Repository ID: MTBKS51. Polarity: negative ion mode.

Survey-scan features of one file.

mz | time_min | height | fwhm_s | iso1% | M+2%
699.499 | 17.29 | 5.1e1 | 4 | - | -
113.925 | 17.30 | 4.2e1 | 20 | - | -
117.925 | 17.35 | 4.9e1 | 6 | - | -
681.519 | 17.35 | 4.6e1 | 8 | - | -
697.521 | 17.38 | 6.8e1 | 6 | 54 | -
451.348 | 17.39 | 7.3e1 | 5 | - | -
697.509 | 17.39 | 6.5e1 | 9 | - | -
201.858 | 17.40 | 4.0e1 | 17 | - | -
465.332 | 17.45 | 5.6e1 | 4 | - | -
234.817 | 17.45 | 8.0e1 | 14 | - | -
134.892 | 17.46 | 2.9e2 | 51 | - | -
467.318 | 17.46 | 6.8e1 | 5 | - | -
117.924 | 17.46 | 5.7e1 | 27 | - | -
667.507 | 17.48 | 3.9e1 | 8 | - | -
915.649 | 17.51 | 3.8e1 | 11 | - | -
695.542 | 17.52 | 3.8e1 | 9 | - | -
465.361 | 17.53 | 1.2e2 | 3 | - | -
218.827 | 17.53 | 4.5e1 | 5 | - | -
101.930 | 17.53 | 4.1e1 | 5 | - | -
136.891 | 17.54 | 1.3e2 | 45 | - | -
451.324 | 17.55 | 4.6e1 | 4 | 39 | -
925.234 | 17.55 | 3.9e1 | 6 | - | -
481.326 | 17.55 | 3.9e1 | 8 | - | -
485.282 | 17.56 | 3.9e1 | 7 | - | -
406.267 | 17.57 | 4.1e1 | 5 | - | -
113.926 | 17.60 | 4.7e1 | 15 | - | -
669.484 | 17.61 | 1.3e2 | 6 | 55 | -
114.937 | 17.61 | 8.7e1 | 3 | - | -
123.903 | 17.61 | 6.9e1 | 7 | - | -
134.864 | 17.61 | 5.1e1 | 7 | - | -
125.900 | 17.61 | 4.7e1 | 5 | - | -
685.507 | 17.62 | 4.0e1 | 5 | - | -
670.496 | 17.63 | 5.2e1 | 2 | - | -
529.419 | 17.63 | 4.4e1 | 4 | 46 | -
405.265 | 17.64 | 1.9e2 | 6 | 30 | -
697.480 | 17.72 | 2.6e2 | 5 | 50 | 22
144.922 | 17.74 | 6.3e1 | 46 | - | -
613.422 | 17.75 | 4.1e1 | 5 | - | -
135.893 | 17.75 | 3.7e1 | 6 | - | -
465.329 | 17.77 | 4.2e1 | 4 | - | -
405.265 | 17.78 | 1.6e2 | 6 | - | -
182.860 | 17.82 | 4.2e2 | 2 | - | -
148.900 | 17.82 | 3.0e2 | 2 | - | -
572.653 | 17.82 | 2.5e2 | 2 | - | -
157.930 | 17.82 | 1.3e2 | 4 | - | -
180.861 | 17.83 | 6.9e2 | 2 | - | -
178.863 | 17.83 | 5.8e2 | 2 | - | -
136.870 | 17.83 | 4.2e2 | 2 | - | -
138.869 | 17.83 | 3.4e2 | 2 | - | -
168.838 | 17.83 | 2.2e2 | 5 | - | -
140.869 | 17.83 | 1.5e2 | 2 | - | -
685.582 | 17.83 | 1.2e2 | 2 | - | -
170.832 | 17.83 | 6.2e2 | 3 | - | -
174.828 | 17.83 | 2.8e2 | 4 | - | -
172.830 | 17.84 | 2.9e2 | 4 | - | -
115.920 | 17.84 | 1.2e2 | 3 | - | -
102.948 | 17.84 | 7.9e1 | 2 | - | -
127.871 | 17.86 | 1.4e2 | 7 | - | -
208.830 | 17.86 | 5.3e1 | 5 | - | -
116.925 | 17.87 | 2.3e2 | 6 | - | -
134.893 | 17.87 | 2.3e2 | 2 | - | -
163.844 | 17.87 | 5.3e1 | 6 | - | -
158.845 | 17.88 | 1.2e2 | 2 | - | -
161.848 | 17.88 | 5.7e1 | 3 | - | -
164.836 | 17.89 | 3.2e2 | 4 | - | -
241.794 | 17.89 | 1.3e2 | 3 | 25 | -
166.837 | 17.89 | 4.7e1 | 3 | - | -
279.768 | 17.89 | 5.1e1 | 5 | - | -
143.867 | 17.89 | 4.7e1 | 4 | - | -
125.873 | 17.90 | 1.7e2 | 7 | - | -
179.839 | 17.90 | 5.9e1 | 2 | - | -
206.824 | 17.90 | 5.4e1 | 3 | - | -
126.880 | 17.91 | 9.3e1 | 8 | - | -
207.831 | 17.91 | 6.1e1 | 10 | - | -
170.872 | 17.91 | 4.1e1 | 5 | - | -
128.877 | 17.92 | 6.3e1 | 7 | - | -
207.835 | 17.93 | 5.7e1 | 5 | - | -
136.909 | 17.94 | 8.4e1 | 10 | - | -
253.839 | 17.94 | 5.9e1 | 3 | - | -
136.905 | 17.94 | 6.2e1 | 3 | - | -
297.823 | 17.94 | 6.1e1 | 4 | - | -
172.869 | 17.94 | 5.0e1 | 6 | - | -
136.871 | 17.94 | 3.9e1 | 6 | - | -
262.856 | 17.96 | 1.0e2 | 17 | - | -
180.897 | 17.96 | 7.7e1 | 8 | - | -
297.827 | 17.97 | 5.5e1 | 5 | - | -
560.671 | 17.97 | 5.1e1 | 4 | - | -
420.788 | 17.97 | 4.2e1 | 4 | - | -
379.780 | 17.97 | 3.9e1 | 5 | - | -
102.948 | 17.99 | 1.5e2 | 17 | - | -
217.860 | 17.99 | 9.5e1 | 18 | - | -
145.930 | 17.99 | 5.5e1 | 11 | - | -
424.786 | 17.99 | 4.1e1 | 7 | - | -
570.704 | 17.99 | 7.6e1 | 11 | - | -
334.791 | 17.99 | 4.8e1 | 14 | - | -
525.700 | 17.99 | 4.7e1 | 3 | - | -
615.692 | 17.99 | 4.5e1 | 5 | - | -
146.937 | 18.00 | 1.3e2 | 15 | - | -
263.865 | 18.00 | 1.2e2 | 17 | - | -
469.776 | 18.00 | 5.9e1 | 9 | - | -
716.630 | 18.00 | 4.3e1 | 8 | - | -
453.777 | 18.01 | 6.5e1 | 6 | - | -
190.927 | 18.02 | 1.4e2 | 19 | - | -
218.866 | 18.03 | 7.1e1 | 17 | - | -
174.876 | 18.03 | 5.4e1 | 9 | - | -
408.777 | 18.03 | 3.8e1 | 4 | - | -
307.852 | 18.04 | 1.2e2 | 11 | - | -
262.860 | 18.05 | 8.6e1 | 5 | - | -
469.781 | 18.05 | 5.3e1 | 7 | - | -
671.629 | 18.05 | 4.6e1 | 5 | - | -
541.712 | 18.06 | 4.7e1 | 13 | - | -
352.848 | 18.12 | 5.0e1 | 3 | - | -
173.869 | 18.15 | 6.4e1 | 6 | - | -
307.853 | 18.16 | 6.5e1 | 13 | - | -
262.858 | 18.16 | 5.5e1 | 6 | - | -
173.872 | 18.26 | 5.2e1 | 3 | - | -
263.869 | 18.37 | 3.9e1 | 4 | - | -
263.863 | 18.41 | 4.1e1 | 4 | - | -
137.008 | 18.42 | 5.7e1 | 43 | - | -
137.008 | 18.63 | 5.8e1 | 46 | - | -
